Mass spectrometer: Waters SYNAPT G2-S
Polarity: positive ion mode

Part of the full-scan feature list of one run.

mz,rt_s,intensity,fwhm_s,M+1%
737.230,24,7.9e3,12,-
771.320,24,7.8e3,6,-
292.203,24,7.8e3,9,-
261.149,24,7.6e3,14,-
288.290,24,7.2e3,11,-
129.070,24,7.1e3,12,-
244.264,24,7.1e3,10,-
753.362,24,7.0e3,14,-
401.147,24,7.0e3,11,-
435.132,24,6.9e3,18,-
285.243,24,6.8e3,18,-
437.167,24,6.6e3,15,-
158.073,24,6.5e3,9,-
423.251,24,6.5e3,14,-
391.141,24,6.4e3,6,-
817.327,24,6.3e3,8,-
599.325,24,6.1e3,6,-
277.180,24,6.0e3,9,-
201.128,24,6.0e3,10,-
358.244,24,5.7e3,16,-
138.056,24,5.6e3,7,-
132.984,24,5.6e3,9,-
242.128,24,5.5e3,8,-
415.128,24,5.5e3,13,-
273.113,24,5.3e3,11,-
260.165,24,4.9e3,7,-
327.290,24,4.8e3,26,-
249.887,24,4.6e3,6,-
181.087,24,4.4e3,13,-
389.184,25,6.8e4,16,25
791.302,25,2.7e4,13,55
421.175,25,2.6e4,17,28
403.164,25,2.5e4,15,29
430.203,25,1.9e4,15,-
107.050,25,1.9e4,14,-
372.260,25,1.4e4,14,56
117.071,25,1.3e4,13,-
737.367,25,1.2e4,14,69
239.238,25,1.1e4,18,-
121.066,25,1.1e4,14,-
